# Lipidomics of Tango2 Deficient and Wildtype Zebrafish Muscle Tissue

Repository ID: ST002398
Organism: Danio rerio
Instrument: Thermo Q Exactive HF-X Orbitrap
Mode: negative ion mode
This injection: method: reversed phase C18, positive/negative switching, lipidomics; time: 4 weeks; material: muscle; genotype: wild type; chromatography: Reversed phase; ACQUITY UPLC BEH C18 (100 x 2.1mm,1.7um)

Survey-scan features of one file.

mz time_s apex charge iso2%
721.601 442 3.2e5 - -
633.548 442 3.1e5 - -
381.338 442 3.0e5 - -
420.991 442 2.9e5 - -
784.553 442 2.6e5 - -
427.155 444 3.5e6 - -
735.584 444 2.7e6 1 37
353.201 444 1.7e6 1 -
461.145 444 1.6e6 - -
458.146 444 1.3e6 - -
459.149 444 1.2e6 - -
539.470 444 1.1e6 1 -
402.164 444 1.0e6 - -
455.147 444 9.3e5 - -
337.206 444 9.0e5 - -
712.460 444 7.7e5 - -
631.508 444 7.1e5 - -
651.559 444 6.9e5 - -
474.193 444 6.8e5 - -
367.242 444 6.5e5 - -
423.385 444 5.5e5 - -
465.342 444 5.4e5 - -
565.486 444 5.3e5 - -
470.199 444 4.8e5 - -
667.554 444 4.5e5 - -
845.578 444 4.4e5 - -
697.493 444 4.1e5 - -
677.575 444 3.6e5 - -
439.380 444 3.1e5 - -
395.354 444 2.9e5 - -
725.597 444 2.6e5 - -
411.349 444 2.6e5 - -
426.156 445 3.5e6 - -
423.157 445 2.6e6 1 71
309.175 445 2.5e6 1 82
428.156 445 2.4e6 - -
309.281 445 2.3e6 1 -
521.459 445 2.2e6 1 -
537.491 445 1.3e6 1 -
863.530 445 9.6e5 1 -
218.911 445 8.1e5 - -
460.145 445 7.8e5 - -
810.488 445 7.5e5 - -
463.148 445 7.1e5 - -
888.505 445 6.8e5 - -
457.145 445 6.5e5 - -
763.610 445 6.2e5 - -
382.182 445 6.1e5 - -
441.253 445 5.8e5 - -
693.570 445 5.0e5 - -
397.333 445 4.7e5 - -
730.274 445 4.3e5 - -
717.612 445 4.1e5 - -
409.369 445 3.9e5 - -
419.241 445 3.5e5 - -
529.306 445 2.9e5 - -
266.987 445 2.9e5 - -
651.523 445 2.7e5 - -
369.302 445 2.4e5 - -
535.475 446 3.4e6 1 -
579.502 446 1.3e6 1 -
472.119 446 8.8e5 - -
765.474 446 8.2e5 1 -
756.463 446 7.8e5 1 -
563.506 446 7.4e5 1 -
479.357 446 6.3e5 - -
549.490 446 6.1e5 - -
621.549 446 6.1e5 - -
819.563 446 4.5e5 - -
837.509 446 4.1e5 - -
611.528 446 4.1e5 - -
451.417 446 3.9e5 - -
695.585 446 3.9e5 - -
665.540 446 3.5e5 - -
794.501 446 3.4e5 - -
607.532 446 3.2e5 - -
711.579 446 3.1e5 - -
467.412 446 2.8e5 - -
737.630 446 2.2e5 - -
553.485 448 8.7e5 - -
863.546 448 7.1e5 - -
481.203 448 5.9e5 - -
496.103 448 3.6e5 - -
560.042 448 2.3e5 - -
387.025 448 2.1e5 - -
620.309 449 1.4e6 - -
201.802 449 8.3e5 - -
622.306 449 7.3e5 - -
696.317 449 4.2e5 - -
628.272 449 3.9e5 - -
383.354 449 3.6e5 - -
255.823 451 1.0e6 - -
808.515 451 8.1e5 1 -
626.275 451 3.5e5 - -
936.620 451 2.8e5 - -
748.496 451 2.7e5 - -
459.328 452 1.6e6 1 -
259.816 452 4.7e5 - -
903.506 453 1.6e6 1 13
962.636 453 4.3e5 - -
415.017 453 2.4e5 - -
413.003 453 2.4e5 - -
460.155 453 2.3e5 - -
301.676 455 2.7e5 - -
784.213 455 2.6e5 - -
321.814 455 2.3e5 - -
218.918 455 2.3e5 - -
888.066 456 3.7e5 - -
856.516 458 8.0e5 1 -
848.573 458 6.9e5 - -
930.612 458 5.5e5 - -
567.500 458 3.8e5 - -
796.085 458 2.5e5 - -
822.083 458 2.3e5 - -
405.016 458 2.2e5 - -
479.448 459 1.8e6 1 -
860.504 459 6.6e5 1 -
887.522 459 5.3e5 1 -
203.032 459 4.7e5 - -
938.521 459 3.9e5 - -
732.464 460 6.3e5 - -
888.599 460 3.5e5 - -
206.973 460 3.4e5 - -
367.018 460 2.8e5 - -
539.788 460 2.8e5 - -
461.003 460 2.4e5 - -
698.242 462 5.6e5 - -
849.575 462 3.9e5 - -
1104.772 462 3.7e5 - -
535.401 462 3.4e5 - -
451.019 462 2.5e5 - -
247.000 462 2.5e5 - -
696.244 463 4.9e5 - -
409.312 464 1.9e6 1 -
818.558 464 1.7e6 1 19
1565.966 464 8.9e5 - -
953.523 464 7.1e5 1 -
854.537 464 4.0e5 1 -
914.616 464 3.9e5 1 -
301.673 464 3.4e5 - -
844.574 466 1.3e6 1 -
784.552 466 9.3e5 1 -
817.505 466 5.2e5 1 -
407.296 466 4.2e5 - -
1765.956 466 4.2e5 - -
628.043 466 3.1e5 - -
1105.777 466 3.0e5 - -
341.306 466 2.6e5 - -
858.532 467 1.0e6 1 -
365.003 467 2.5e5 - -
836.502 468 1.9e6 1 41
929.520 468 1.1e6 1 -
1648.067 468 9.5e5 1 63
810.568 468 7.5e5 1 -
218.913 468 5.0e5 - -
385.333 468 4.8e5 - -
1033.468 468 4.8e5 - -
874.586 468 4.3e5 1 -
816.543 468 4.0e5 - -
216.989 468 2.9e5 - -
802.564 468 2.6e5 - -
904.496 468 2.6e5 - -
863.526 470 2.1e6 1 -
914.518 470 1.1e6 1 -
862.583 470 5.7e5 - -
814.565 470 4.0e5 - -
1584.014 470 3.4e5 - -
743.470 470 2.7e5 - -
829.582 470 2.4e5 - -
509.459 471 1.3e6 1 -
770.501 471 1.2e6 1 -
710.478 471 6.7e5 - -
842.558 471 4.7e5 - -
1566.972 471 2.7e5 - -
264.991 471 2.6e5 - -
282.982 471 2.4e5 - -
852.486 473 1.2e6 1 -
218.980 473 5.1e5 - -
207.139 473 4.5e5 - -
320.997 473 2.6e5 - -
876.520 474 4.9e5 - -
405.016 474 4.0e5 - -
481.463 474 2.7e5 - -
865.504 475 9.8e5 - -
1624.065 475 3.2e5 - -
661.580 475 2.6e5 - -
245.080 475 2.2e5 - -
614.447 477 9.1e5 1 -
277.218 477 5.5e5 - -
1009.466 477 5.0e5 1 -
301.689 477 4.0e5 - -
827.567 477 2.8e5 - -
691.590 477 2.4e5 - -
373.010 477 2.3e5 - -
812.502 478 2.6e6 1 40
736.494 478 2.3e6 1 -
1600.062 478 2.3e6 1 55
1674.081 478 1.7e6 1 68
839.523 478 1.6e6 1 -
890.519 478 1.3e6 1 -
